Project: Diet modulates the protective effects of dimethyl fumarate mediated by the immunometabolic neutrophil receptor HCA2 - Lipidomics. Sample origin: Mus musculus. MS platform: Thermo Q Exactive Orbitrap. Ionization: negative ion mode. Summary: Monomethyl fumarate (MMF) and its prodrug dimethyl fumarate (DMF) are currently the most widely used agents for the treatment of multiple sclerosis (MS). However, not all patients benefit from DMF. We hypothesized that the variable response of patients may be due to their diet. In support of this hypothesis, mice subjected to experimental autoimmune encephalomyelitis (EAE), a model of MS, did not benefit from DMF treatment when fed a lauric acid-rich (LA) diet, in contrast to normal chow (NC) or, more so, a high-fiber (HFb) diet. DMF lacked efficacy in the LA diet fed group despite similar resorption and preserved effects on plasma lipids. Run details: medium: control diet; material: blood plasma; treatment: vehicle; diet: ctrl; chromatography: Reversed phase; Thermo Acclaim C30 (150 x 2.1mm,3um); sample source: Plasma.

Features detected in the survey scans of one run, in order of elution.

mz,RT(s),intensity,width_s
881.602,553,1.8e5,17
2395.715,557,7.4e5,17
2437.688,557,7.3e5,30
818.545,557,4.7e5,17
2464.703,557,3.1e5,38
2505.671,557,3.0e5,14
1663.174,557,2.9e5,41
844.600,557,1.8e5,17
1696.094,560,4.8e5,26
2307.658,560,3.1e5,30
1648.156,560,2.8e5,13
860.581,560,2.8e5,14
2479.666,560,2.8e5,14
1750.132,560,2.6e5,13
1593.091,560,2.5e5,20
845.567,560,2.1e5,47
2575.664,560,1.7e5,37
890.592,563,4.9e5,13
1748.128,563,4.6e5,14
361.163,563,4.3e5,20
932.566,563,3.3e5,13
873.555,563,3.0e5,30
701.559,563,2.6e5,20
1476.859,563,2.5e5,17
895.549,563,1.8e5,14
1717.153,567,4.1e5,24
2406.716,567,2.2e5,20
947.584,567,1.2e5,13
787.577,570,4.9e5,14
1674.167,570,4.4e5,17
2459.737,570,4.3e5,14
2365.751,570,2.9e5,14
2445.725,574,5.2e5,14
1646.114,574,3.5e5,24
921.565,574,3.3e5,31
1580.173,574,3.1e5,14
2428.687,574,2.1e5,21
2487.691,574,1.7e5,31
2576.662,574,1.6e5,31
2513.701,574,1.3e5,27
2472.720,574,1.3e5,14
2577.651,577,6.2e5,24
730.541,577,5.7e5,17
2452.690,577,5.6e5,14
2582.683,577,5.1e5,17
2602.656,577,4.4e5,14
2681.628,577,4.4e5,14
2489.718,577,3.8e5,21
2540.678,577,3.5e5,11
1761.118,577,3.5e5,24
2615.671,577,3.4e5,17
2529.676,577,3.4e5,27
2658.643,577,3.3e5,14
1719.151,577,3.2e5,27
967.552,577,3.1e5,17
1704.144,577,3.0e5,34
2476.696,577,3.0e5,21
776.561,577,2.9e5,14
1798.107,577,2.7e5,14
2502.703,577,2.5e5,21
1500.107,577,2.2e5,14
1015.507,577,2.1e5,14
2500.698,577,2.0e5,24
2554.660,577,1.8e5,31
2567.667,577,1.8e5,24
2494.674,577,1.5e5,31
2517.688,577,1.3e5,17
2496.670,577,1.2e5,27
1862.073,581,5.1e5,17
2645.640,581,2.6e5,14
2703.605,581,2.3e5,21
2545.674,581,2.3e5,24
2647.649,581,2.1e5,17
1664.177,581,2.1e5,31
943.512,581,1.8e5,14
2543.672,581,1.6e5,31
1930.062,581,1.6e5,23
2670.636,581,1.5e5,17
2613.660,581,1.4e5,21
2599.661,581,1.2e5,31
899.568,584,5.7e5,24
756.519,584,5.5e5,13
814.501,584,5.0e5,14
750.546,584,5.0e5,17
1089.515,584,4.9e5,17
1805.103,584,4.4e5,17
808.512,584,4.0e5,14
776.524,584,2.6e5,13
1831.117,584,2.5e5,24
2590.664,584,1.8e5,21
1873.088,584,1.6e5,16
2466.707,584,1.5e5,37
2509.679,584,1.2e5,16
782.534,588,5.2e5,16
1683.146,588,4.0e5,24
1626.167,588,3.0e5,20
988.552,588,1.6e5,31
1748.112,591,5.9e5,16
1657.131,591,5.6e5,16
1724.108,591,5.5e5,10
